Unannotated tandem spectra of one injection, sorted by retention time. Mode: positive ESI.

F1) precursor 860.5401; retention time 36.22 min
"m/e","RA (%)"
"120.965","6"
"184.073","100"
"185.076","12"
"186.077","5"
"207.998","29"
"397.191","6"
"576.228","7"
"653.544","4"
"675.528","7"
"677.473","7"
"719.484","6"
"773.496","5"
"801.459","5"

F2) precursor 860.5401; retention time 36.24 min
"m/e","RA (%)"
"198.881","7"
"207.967","13"
"465.239","12"
"501.389","14"
"502.412","9"
"508.362","11"
"526.419","25"
"576.274","30"
"624.346","7"
"646.698","11"
"650.414","11"
"652.647","10"
"653.495","19"
"663.537","17"
"664.520","14"
"665.526","8"
"675.612","83"
"689.529","7"
"711.328","13"
"715.640","15"
"716.642","9"
"719.467","23"
"730.398","11"
"772.604","7"
"773.474","48"
"774.452","7"
"798.430","7"
"799.647","11"
"801.562","72"
"803.566","9"
"817.577","41"
"823.706","8"
"824.820","18"
"833.718","7"
"842.615","100"
"843.731","23"

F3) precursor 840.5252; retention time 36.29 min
"m/e","RA (%)"
"184.052","6"
"207.943","5"
"341.305","6"
"464.450","5"
"585.637","6"
"620.550","9"
"623.581","4"
"624.617","4"
"633.780","13"
"655.695","23"
"656.365","5"
"663.531","5"
"681.658","10"
"699.622","48"
"708.583","14"
"717.622","12"
"726.478","5"
"738.503","6"
"742.718","10"
"753.471","9"
"755.666","5"
"761.543","8"
"780.894","5"
"781.737","16"
"782.844","4"
"796.613","6"
"797.571","36"
"804.689","18"
"822.666","100"

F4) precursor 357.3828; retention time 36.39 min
"m/e","RA (%)"
"97.091","5"
"115.040","42"
"132.927","5"
"164.089","13"
"165.146","15"
"181.074","7"
"201.129","10"
"205.172","20"
"227.147","31"
"237.109","30"
"245.158","58"
"255.183","25"
"257.136","5"
"267.017","21"
"268.107","8"
"269.084","16"
"272.031","21"
"288.253","7"
"289.844","12"
"297.089","19"
"298.992","28"
"325.304","20"
"339.347","100"
"340.999","15"
"344.416","7"

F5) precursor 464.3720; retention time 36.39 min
"m/e","RA (%)"
"128.954","4"
"171.138","12"
"181.059","11"
"182.063","5"
"184.112","4"
"208.070","18"
"209.073","12"
"210.085","12"
"211.089","10"
"222.085","5"
"322.310","15"
"323.313","39"
"362.239","5"
"363.244","14"
"380.252","24"
"381.255","100"
"409.331","4"
"419.307","6"
"446.318","62"
"447.303","81"

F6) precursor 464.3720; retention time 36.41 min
"m/e","RA (%)"
"323.354","14"
"363.305","7"
"381.283","10"
"419.335","100"
"445.532","5"
"446.369","51"
"447.314","60"

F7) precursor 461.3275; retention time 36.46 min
"m/e","RA (%)"
"205.982","5"
"207.991","9"
"322.276","32"
"360.253","10"
"378.305","26"
"443.295","69"
"444.288","100"
"445.257","4"

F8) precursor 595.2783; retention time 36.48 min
"m/e","RA (%)"
"239.149","26"
"321.996","21"
"523.422","6"
"539.121","27"
"576.726","8"
"578.148","100"

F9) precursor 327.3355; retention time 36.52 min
"m/e","RA (%)"
"159.166","4"
"174.962","8"
"195.124","5"
"243.103","5"
"250.939","100"
"253.216","4"
"267.058","14"
"281.254","20"
"309.265","18"
"310.203","5"

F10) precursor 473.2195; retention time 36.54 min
"m/e","RA (%)"
"417.151","100"
"428.241","7"
"455.242","43"

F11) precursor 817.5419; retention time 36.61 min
"m/e","RA (%)"
"107.049","4"
"142.026","12"
"163.111","23"
"184.072","21"
"219.174","100"
"341.305","8"
"342.306","14"
"366.859","5"

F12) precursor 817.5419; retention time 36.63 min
"m/e","RA (%)"
"341.391","9"
"481.308","4"
"576.340","49"
"621.420","8"
"632.357","100"
"640.557","7"
"643.361","5"
"658.716","16"
"676.761","11"
"688.378","8"
"719.524","7"
"757.448","6"
"774.452","8"
"799.408","49"

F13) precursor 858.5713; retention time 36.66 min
"m/e","RA (%)"
"120.966","14"
"184.073","100"
"207.997","74"
"651.531","8"
"673.514","21"
"771.485","4"

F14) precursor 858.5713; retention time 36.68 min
"m/e","RA (%)"
"207.920","5"
"651.599","18"
"662.527","4"
"673.547","100"
"714.427","4"
"760.633","11"
"771.549","39"
"840.596","19"

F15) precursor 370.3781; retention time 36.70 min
"m/e","RA (%)"
"144.138","12"
"153.093","7"
"179.233","10"
"180.217","6"
"187.126","8"
"190.105","6"
"195.090","13"
"209.105","7"
"222.192","8"
"227.147","15"
"234.951","6"
"238.094","7"
"247.111","11"
"265.172","6"
"268.229","5"
"272.200","8"
"281.188","7"
"282.136","21"
"283.341","7"
"284.724","17"
"296.309","15"
"298.173","13"
"307.047","11"
"310.232","17"
"311.324","5"
"312.142","12"
"313.051","8"
"320.261","5"
"324.672","10"
"325.295","42"
"327.210","10"
"328.119","69"
"329.076","39"
"352.384","100"
"353.322","75"
"361.427","8"

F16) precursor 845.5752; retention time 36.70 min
"m/e","RA (%)"
"95.122","6"
"103.923","5"
"128.953","7"
"146.982","6"
"163.111","25"
"184.073","39"
"219.174","100"
"263.296","7"
"517.123","6"
"592.687","6"
"626.843","6"
"662.483","38"
"704.492","9"
"721.500","16"
"763.799","6"
"776.531","6"
"802.512","6"

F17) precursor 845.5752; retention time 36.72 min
"m/e","RA (%)"
"184.129","7"
"219.201","7"
"366.336","8"
"463.206","14"
"509.421","10"
"519.570","9"
"559.580","11"
"576.320","100"
"612.454","7"
"627.182","7"
"632.449","53"
"643.573","10"
"660.714","20"
"662.401","19"
"671.772","8"
"673.442","12"
"674.250","18"
"675.599","10"
"687.641","14"
"688.497","22"
"704.683","28"
"721.672","46"
"722.332","7"
"753.733","10"
"758.548","7"
"762.928","7"
"774.457","11"
"783.766","9"
"785.782","46"
"786.669","91"
"800.534","11"
"801.554","8"
"802.699","27"
"814.743","7"
"827.638","85"
"828.536","9"

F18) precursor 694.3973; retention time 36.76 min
"m/e","RA (%)"
"173.127","21"
"320.212","20"
"353.365","37"
"354.377","23"
"368.208","14"
"381.257","10"
"438.026","15"
"444.208","9"
"523.989","18"
"539.400","16"
"549.281","14"
"551.558","28"
"555.775","12"
"564.524","19"
"567.527","10"
"570.294","14"
"580.701","16"
"582.530","15"
"590.365","14"
"591.662","10"
"598.218","13"
"609.192","66"
"619.205","15"
"620.378","13"
"621.440","10"
"631.611","13"
"633.525","15"
"634.645","29"
"636.027","34"
"637.507","32"
"638.473","57"
"650.268","15"
"659.521","13"
"672.515","19"
"676.489","100"
"683.370","11"

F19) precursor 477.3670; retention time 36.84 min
"m/e","RA (%)"
"167.012","5"
"205.253","5"
"231.074","5"
"235.146","5"
"249.139","4"
"285.100","7"
"307.304","6"
"313.079","4"
"330.926","6"
"337.265","5"
"343.378","10"
"345.217","9"
"367.675","4"
"369.823","10"
"388.344","14"
"391.948","9"
"405.350","22"
"407.869","8"
"411.502","6"
"417.508","11"
"419.064","4"
"431.300","9"
"434.693","7"
"435.396","10"
"445.370","30"
"448.953","4"
"457.509","7"
"459.365","100"
"460.408","42"

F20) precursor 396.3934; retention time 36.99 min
"m/e","RA (%)"
"101.057","8"
"109.044","5"
"152.073","5"
"163.073","6"
"202.202","8"
"203.175","3"
"222.946","21"
"233.195","6"
"241.039","5"
"252.046","6"
"291.978","3"
"297.992","6"
"306.224","22"
"308.269","10"
"310.828","18"
"322.197","28"
"336.160","3"
"351.112","13"
"378.171","54"
"379.387","23"
"396.396","100"

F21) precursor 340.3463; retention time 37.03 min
"m/e","RA (%)"
"305.318","43"
"322.311","7"
"323.326","100"

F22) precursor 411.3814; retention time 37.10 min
"m/e","RA (%)"
"109.146","23"
"126.110","7"
"127.037","32"
"195.080","4"
"196.112","8"
"209.101","11"
"217.037","39"
"245.260","4"
"253.207","19"
"279.216","8"
"283.140","5"
"329.149","9"
"337.115","17"
"339.357","5"
"353.228","28"
"367.346","9"
"369.148","100"
"376.367","10"
"393.298","68"
"394.063","17"
"408.100","6"

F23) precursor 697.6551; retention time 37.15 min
"m/e","RA (%)"
"323.315","5"
"469.352","6"
"497.371","4"
"577.589","15"
"599.531","100"
"639.387","4"
"679.454","12"
"680.406","16"

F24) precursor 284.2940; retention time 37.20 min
"m/e","RA (%)"
"248.209","51"
"249.194","10"
"266.225","100"
"267.201","21"

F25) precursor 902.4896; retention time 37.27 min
"m/e","RA (%)"
"207.878","5"
"695.566","13"
"717.524","100"
"804.639","9"
"815.496","40"

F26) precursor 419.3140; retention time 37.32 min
"m/e","RA (%)"
"85.102","11"
"113.106","5"
"127.046","58"
"141.100","6"
"261.064","11"
"275.085","100"
"289.171","11"
"293.238","17"

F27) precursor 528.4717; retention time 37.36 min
"m/e","RA (%)"
"225.101","16"
"260.230","9"
"294.204","9"
"297.270","15"
"300.102","10"
"311.255","23"
"325.277","14"
"353.685","12"
"364.221","18"
"367.437","27"
"395.311","11"
"423.332","29"
"440.407","13"
"443.158","17"
"447.316","15"
"452.750","11"
"454.354","13"
"455.466","11"
"457.389","10"
"465.454","61"
"466.385","27"
"468.470","18"
"470.574","72"
"471.362","14"
"476.410","9"
"483.573","100"
"484.719","12"
"486.413","20"
"492.472","15"
"493.434","34"
"508.457","13"
"510.378","63"
"511.384","96"
"512.297","36"
"519.471","14"
"520.326","25"

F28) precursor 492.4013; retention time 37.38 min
"m/e","RA (%)"
"270.213","100"
"292.235","5"
"447.399","99"
"474.347","5"

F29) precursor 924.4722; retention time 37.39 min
"m/e","RA (%)"
"124.937","15"
"142.948","11"
"509.203","100"
"735.494","5"
"837.443","32"

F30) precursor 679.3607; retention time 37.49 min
"m/e","RA (%)"
"282.255","19"
"283.229","11"
"330.857","14"
"367.195","13"
"373.388","11"
"388.376","11"
"395.189","18"
"459.185","12"
"461.130","30"
"469.713","16"
"479.271","22"
"492.349","13"
"505.002","16"
"517.446","13"
"533.836","12"
"547.184","22"
"559.365","16"
"569.436","17"
"589.402","13"
"595.787","13"
"602.617","21"
"603.454","17"
"605.711","31"
"607.500","11"
"608.133","22"
"616.299","15"
"617.611","13"
"621.288","30"
"623.061","17"
"635.395","19"
"637.477","14"
"649.294","33"
"659.285","15"
"660.842","100"
"661.529","84"
"662.576","78"

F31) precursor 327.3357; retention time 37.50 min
"m/e","RA (%)"
"95.086","5"
"98.984","100"
"137.022","5"
"152.062","7"
"153.069","30"
"164.920","8"
"171.080","8"
"174.991","5"
"215.025","4"
"215.070","5"
"224.977","6"
"228.093","5"
"229.100","14"
"233.036","53"
"234.040","6"
"251.046","20"

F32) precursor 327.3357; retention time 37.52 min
"m/e","RA (%)"
"174.943","12"
"250.941","100"
"267.063","6"
"271.099","6"
"281.189","27"
"282.181","5"
"285.180","5"
"309.258","19"
"310.042","6"

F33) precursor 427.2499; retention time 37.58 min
"m/e","RA (%)"
"111.062","5"
"128.986","13"
"178.933","22"
"247.015","28"
"261.026","32"
"269.149","100"
"287.186","21"
"329.086","36"
"409.346","5"

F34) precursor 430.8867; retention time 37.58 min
"m/e","RA (%)"
"98.984","100"
"206.073","5"
"208.953","43"
"210.950","22"
"318.921","5"
"320.918","8"
"348.246","8"
"414.292","10"

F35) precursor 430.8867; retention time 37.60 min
"m/e","RA (%)"
"208.968","12"
"210.996","5"
"318.897","45"
"320.930","100"
"343.085","5"
"348.254","7"
"414.326","16"

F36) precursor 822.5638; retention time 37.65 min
"m/e","RA (%)"
"125.000","5"
"152.006","15"
"184.073","100"
"201.087","11"
"219.173","28"
"257.152","6"
"341.301","6"
"370.171","13"
"386.167","54"
"604.329","15"
"639.490","8"
"663.496","6"
"681.501","10"

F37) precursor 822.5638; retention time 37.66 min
"m/e","RA (%)"
"184.080","8"
"370.184","10"
"386.195","27"
"402.198","4"
"604.373","54"
"637.725","7"
"639.742","4"
"681.645","38"
"699.691","5"
"724.558","11"
"735.537","4"
"761.388","4"
"762.730","4"
"763.658","20"
"764.460","5"
"766.553","18"
"779.633","23"
"786.700","7"
"804.654","86"
"822.575","100"

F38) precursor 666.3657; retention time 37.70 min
"m/e","RA (%)"
"271.205","8"
"279.114","10"
"335.176","11"
"433.153","6"
"453.122","8"
"509.185","42"
"565.247","13"
"621.310","100"

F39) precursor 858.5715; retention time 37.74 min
"m/e","RA (%)"
"120.966","19"
"184.073","33"
"207.997","100"
"509.204","21"
"651.533","14"
"673.514","30"
"760.423","6"
"771.487","6"

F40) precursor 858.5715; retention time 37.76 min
"m/e","RA (%)"
"207.920","9"
"509.270","25"
"651.727","18"
"673.646","100"
"718.596","8"
"760.512","27"
"771.555","54"
"799.647","8"
"840.529","16"

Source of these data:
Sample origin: Mus musculus
MS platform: LTQ Orbitrap Velos
Study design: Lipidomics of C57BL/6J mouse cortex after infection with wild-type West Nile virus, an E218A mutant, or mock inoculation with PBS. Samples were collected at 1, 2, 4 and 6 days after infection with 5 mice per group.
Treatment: mock (PBS)
Extract: MPLEx chloroform/methanol, lipid phase
Strain: C57BL/6J
Material: brain cortex
Time: 4 days
Method: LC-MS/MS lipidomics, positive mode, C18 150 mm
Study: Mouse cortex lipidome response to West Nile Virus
